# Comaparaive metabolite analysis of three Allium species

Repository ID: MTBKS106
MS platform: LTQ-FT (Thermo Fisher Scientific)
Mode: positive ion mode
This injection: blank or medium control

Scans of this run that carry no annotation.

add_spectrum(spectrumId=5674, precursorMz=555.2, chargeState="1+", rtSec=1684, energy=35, mz=[370.9, 372.0, 416.0, 427.5, 445.9, 452.3, 461.5, 468.7, 481.6, 483.2, 484.5, 509.1, 511.3, 514.0, 519.2, 520.0, 524.7, 526.4, 530.2, 531.9, 534.0, 536.2, 537.1, 538.2, 539.9, 542.7, 547.1, 548.5], rel=[68, 73, 27, 31, 20, 35, 20, 23, 23, 21, 23, 45, 25, 19, 60, 38, 22, 27, 19, 44, 40, 50, 100, 68, 50, 79, 24, 39])

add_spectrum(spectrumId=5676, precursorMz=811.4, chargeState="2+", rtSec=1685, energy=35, mz=[308.2, 666.0, 667.0, 679.8, 680.6, 722.6, 723.4, 727.7, 728.5, 736.3, 737.0, 738.0, 780.5, 788.1, 789.0, 793.3, 794.1, 801.8, 994.5, 995.4, 1065.4, 1066.5, 1164.5, 1165.5, 1166.5, 1221.6, 1222.6], rel=[4, 20, 4, 46, 50, 21, 4, 8, 4, 96, 100, 4, 3, 28, 5, 11, 9, 11, 4, 4, 10, 7, 27, 14, 7, 10, 8])

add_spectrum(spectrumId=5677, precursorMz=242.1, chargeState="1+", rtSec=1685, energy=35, mz=[102.2, 146.3, 158.4, 166.1, 167.1, 171.2, 171.8, 178.1, 185.2, 186.2, 196.1, 199.2, 201.1, 204.1, 205.0, 206.2, 210.3, 216.7, 219.7, 221.6, 222.8, 223.6, 224.2, 229.3, 229.9, 233.0, 234.7, 242.2], rel=[11, 31, 16, 29, 15, 41, 11, 11, 17, 11, 15, 10, 100, 39, 11, 42, 31, 16, 38, 25, 41, 56, 100, 14, 12, 25, 26, 25])

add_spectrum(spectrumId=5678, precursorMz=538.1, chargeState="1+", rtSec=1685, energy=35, mz=[298.1, 444.0, 445.6, 470.0, 491.1, 492.1, 504.9, 505.9, 506.8, 508.3, 520.0, 521.0, 522.0, 522.9], rel=[4, 4, 10, 8, 11, 7, 13, 8, 15, 4, 100, 9, 33, 4])

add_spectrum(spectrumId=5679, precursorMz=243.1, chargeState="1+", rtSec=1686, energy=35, mz=[107.3, 145.2, 147.2, 159.2, 171.3, 172.2, 173.3, 174.5, 181.1, 186.3, 199.1, 199.9, 201.2, 202.1, 205.0, 207.6, 212.0, 214.0, 219.8, 222.0, 222.7, 224.2, 225.1, 227.9, 230.7, 233.8, 235.3, 243.4], rel=[8, 13, 8, 9, 16, 16, 24, 11, 12, 17, 23, 8, 7, 63, 8, 21, 7, 15, 11, 7, 32, 10, 100, 23, 25, 10, 48, 16])

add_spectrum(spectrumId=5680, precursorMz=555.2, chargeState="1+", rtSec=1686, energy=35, mz=[355.0, 371.1, 372.0, 425.5, 451.4, 457.9, 461.6, 467.4, 469.4, 505.6, 506.5, 509.0, 510.3, 519.9, 523.2, 525.1, 530.3, 531.5, 533.9, 534.6, 536.3, 537.0, 538.1, 539.0, 540.0, 542.7, 543.4, 548.6], rel=[16, 96, 100, 21, 26, 27, 20, 23, 18, 21, 16, 32, 17, 37, 17, 19, 19, 24, 18, 22, 49, 53, 89, 26, 25, 38, 39, 83])

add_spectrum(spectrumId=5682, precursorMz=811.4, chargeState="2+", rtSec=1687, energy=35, mz=[308.3, 665.8, 666.4, 680.1, 681.1, 722.6, 723.7, 727.5, 728.4, 736.4, 737.0, 738.0, 788.1, 789.1, 793.2, 794.0, 802.1, 994.5, 1065.5, 1066.5, 1164.5, 1165.6, 1166.6, 1221.6, 1222.5], rel=[4, 13, 7, 77, 13, 23, 6, 6, 4, 100, 80, 4, 28, 6, 11, 8, 8, 5, 11, 7, 25, 16, 5, 10, 6])

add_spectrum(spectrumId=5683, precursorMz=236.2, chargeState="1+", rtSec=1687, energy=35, mz=[86.1, 87.2, 151.1, 166.1, 221.1], rel=[58, 31, 8, 100, 4])

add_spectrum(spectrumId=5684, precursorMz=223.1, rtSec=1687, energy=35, mz=[207.1, 209.1], rel=[100, 8])

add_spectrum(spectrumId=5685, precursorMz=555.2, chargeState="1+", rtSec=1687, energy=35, mz=[355.0, 356.1, 369.1, 371.0, 372.0, 383.0, 393.7, 407.1, 440.1, 458.2, 472.4, 478.6, 485.9, 508.9, 511.0, 513.7, 519.2, 520.0, 526.2, 528.9, 536.1, 537.0, 538.4, 539.2, 540.1, 540.9, 545.5, 548.4], rel=[15, 38, 17, 51, 92, 18, 11, 14, 16, 26, 13, 14, 12, 35, 12, 35, 20, 18, 16, 17, 15, 100, 41, 35, 72, 12, 12, 13])

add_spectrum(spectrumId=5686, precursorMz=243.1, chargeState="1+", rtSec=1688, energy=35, mz=[80.5, 81.2, 107.2, 129.2, 130.2, 135.4, 136.3, 137.3, 157.4, 161.4, 196.8, 199.2, 201.2, 202.2, 211.0, 213.3, 214.5, 215.2, 220.3, 222.1, 224.1, 225.1, 227.4, 231.4, 233.4, 234.1, 235.1, 235.8], rel=[6, 11, 8, 6, 7, 11, 8, 6, 9, 12, 19, 9, 21, 26, 8, 18, 10, 28, 7, 9, 16, 100, 9, 9, 15, 8, 32, 23])

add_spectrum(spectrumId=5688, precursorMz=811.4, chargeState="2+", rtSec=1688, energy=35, mz=[665.8, 666.5, 680.1, 681.0, 722.5, 723.2, 727.7, 736.6, 737.5, 788.1, 789.1, 793.3, 794.0, 802.1, 994.4, 1065.5, 1066.4, 1164.5, 1165.5, 1221.6, 1222.6], rel=[8, 8, 44, 11, 9, 5, 4, 100, 16, 17, 4, 4, 4, 4, 4, 6, 4, 17, 9, 7, 4])

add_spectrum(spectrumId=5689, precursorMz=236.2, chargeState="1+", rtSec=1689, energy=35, mz=[86.1, 87.1, 151.1, 166.1, 221.1], rel=[57, 31, 11, 100, 4])

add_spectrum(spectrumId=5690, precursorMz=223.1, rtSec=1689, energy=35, mz=[207.1, 209.0], rel=[100, 7])

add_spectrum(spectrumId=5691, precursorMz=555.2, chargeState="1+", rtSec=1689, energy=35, mz=[356.1, 371.1, 372.1, 388.0, 421.7, 426.2, 451.9, 457.8, 459.1, 461.7, 467.5, 482.2, 491.4, 498.3, 505.5, 508.7, 514.0, 519.8, 525.0, 531.1, 534.4, 536.5, 537.3, 538.3, 539.8, 541.3, 543.1, 548.5], rel=[16, 40, 100, 18, 25, 20, 26, 15, 18, 16, 33, 29, 31, 23, 31, 27, 25, 15, 45, 20, 38, 41, 94, 31, 25, 24, 23, 54])

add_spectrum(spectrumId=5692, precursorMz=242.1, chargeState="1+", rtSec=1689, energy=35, mz=[81.2, 83.2, 99.2, 102.1, 109.4, 113.1, 129.1, 150.4, 157.3, 158.1, 168.0, 170.1, 184.0, 196.6, 200.1, 201.0, 204.0, 205.2, 206.1, 213.4, 214.3, 220.8, 221.7, 223.8, 224.6, 226.3, 234.1, 236.5], rel=[10, 12, 12, 16, 8, 11, 18, 8, 18, 17, 8, 13, 13, 13, 16, 100, 42, 22, 46, 8, 33, 15, 13, 63, 48, 18, 20, 19])

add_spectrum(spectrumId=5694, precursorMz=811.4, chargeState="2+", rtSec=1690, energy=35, mz=[666.1, 680.1, 681.1, 722.6, 727.7, 736.6, 737.6, 787.9, 788.5, 793.1, 794.0, 801.8, 994.4, 1065.5, 1066.5, 1164.5, 1165.5, 1166.6, 1221.6, 1222.7], rel=[11, 49, 8, 12, 4, 100, 23, 9, 11, 5, 4, 6, 5, 8, 5, 16, 11, 3, 6, 6])

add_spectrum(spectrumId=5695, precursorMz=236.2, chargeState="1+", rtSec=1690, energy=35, mz=[86.1, 87.2, 151.1, 166.1], rel=[53, 32, 7, 100])

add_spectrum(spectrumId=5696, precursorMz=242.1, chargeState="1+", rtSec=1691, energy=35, mz=[74.0, 88.1, 116.3, 121.3, 155.5, 157.3, 158.2, 178.2, 178.8, 182.2, 185.3, 194.3, 199.1, 200.2, 201.0, 204.1, 206.0, 210.1, 212.2, 214.1, 217.3, 219.0, 220.8, 221.6, 224.3, 225.1, 238.5, 242.3], rel=[15, 11, 22, 27, 13, 21, 8, 16, 14, 10, 8, 10, 17, 15, 59, 33, 24, 40, 25, 10, 21, 10, 13, 29, 100, 32, 10, 14])

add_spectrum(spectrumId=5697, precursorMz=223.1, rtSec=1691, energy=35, mz=[207.0, 209.0], rel=[100, 7])

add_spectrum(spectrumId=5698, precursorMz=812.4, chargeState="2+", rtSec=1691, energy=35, mz=[666.7, 667.5, 680.2, 680.9, 681.5, 722.8, 723.7, 729.0, 736.8, 737.5, 738.5, 789.0, 794.4, 802.7, 1066.5, 1067.5, 1164.6, 1165.6, 1166.6, 1167.6, 1222.6, 1223.6], rel=[12, 4, 21, 29, 14, 6, 12, 4, 31, 100, 6, 29, 15, 10, 5, 5, 5, 10, 13, 5, 4, 6])

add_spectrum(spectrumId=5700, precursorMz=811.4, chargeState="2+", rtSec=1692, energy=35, mz=[308.3, 665.8, 666.4, 679.8, 680.5, 722.7, 723.6, 727.5, 728.4, 736.6, 737.5, 788.1, 789.0, 792.9, 793.5, 794.2, 801.6, 994.4, 1065.4, 1066.5, 1164.6, 1165.6, 1221.6, 1222.6], rel=[4, 8, 6, 26, 31, 12, 4, 5, 4, 100, 19, 18, 6, 5, 7, 5, 9, 5, 8, 4, 20, 10, 5, 5])

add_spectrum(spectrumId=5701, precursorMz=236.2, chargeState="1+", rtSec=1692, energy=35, mz=[86.1, 87.1, 151.1, 166.1, 221.2], rel=[58, 31, 10, 100, 4])

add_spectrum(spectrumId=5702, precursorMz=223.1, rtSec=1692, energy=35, mz=[207.0, 209.0], rel=[100, 6])

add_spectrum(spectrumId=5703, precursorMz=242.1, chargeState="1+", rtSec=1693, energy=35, mz=[88.1, 107.2, 121.0, 123.4, 147.3, 157.3, 158.2, 163.3, 172.1, 178.2, 185.1, 186.1, 196.9, 199.2, 201.0, 204.0, 204.9, 206.2, 212.0, 213.8, 219.1, 221.2, 223.1, 224.1, 225.1, 229.6, 233.3, 234.6], rel=[8, 7, 9, 8, 10, 12, 16, 18, 10, 15, 10, 15, 23, 26, 67, 30, 10, 37, 9, 22, 18, 45, 18, 100, 11, 12, 10, 9])

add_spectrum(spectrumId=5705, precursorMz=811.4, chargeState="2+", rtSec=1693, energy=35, mz=[666.1, 680.1, 681.0, 722.4, 723.1, 727.7, 736.6, 737.5, 788.1, 789.1, 793.2, 794.0, 801.8, 994.5, 1065.4, 1066.6, 1164.5, 1165.5, 1221.6, 1222.6], rel=[10, 45, 9, 7, 7, 5, 100, 16, 17, 4, 8, 3, 6, 3, 7, 3, 15, 10, 6, 4])

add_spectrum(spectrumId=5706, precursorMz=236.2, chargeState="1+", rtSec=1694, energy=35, mz=[86.1, 87.2, 151.1, 166.1, 221.2], rel=[59, 35, 9, 100, 5])

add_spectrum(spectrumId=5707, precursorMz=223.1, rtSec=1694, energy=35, mz=[207.1, 209.0], rel=[100, 7])

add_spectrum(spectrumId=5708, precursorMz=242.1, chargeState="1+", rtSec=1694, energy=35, mz=[88.1, 97.3, 102.2, 114.2, 121.2, 167.1, 168.1, 170.1, 171.5, 185.1, 196.1, 198.0, 199.1, 201.0, 203.7, 205.4, 206.1, 210.9, 212.2, 213.2, 218.8, 221.7, 224.1, 226.6, 233.0, 234.3, 236.8, 240.3], rel=[24, 18, 16, 16, 10, 11, 13, 26, 18, 14, 12, 12, 55, 59, 32, 17, 48, 41, 35, 10, 14, 27, 100, 34, 35, 35, 19, 14])

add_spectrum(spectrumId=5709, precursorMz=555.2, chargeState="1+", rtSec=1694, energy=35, mz=[356.0, 371.1, 372.0, 389.0, 428.2, 452.9, 461.1, 462.7, 480.7, 495.3, 509.0, 510.4, 512.6, 514.0, 519.2, 520.0, 527.4, 530.4, 531.9, 534.4, 536.0, 537.0, 538.1, 539.0, 539.9, 543.0, 547.5, 548.3], rel=[27, 22, 100, 10, 12, 16, 11, 15, 9, 15, 56, 14, 11, 12, 13, 18, 9, 10, 10, 62, 47, 37, 33, 15, 26, 12, 10, 21])
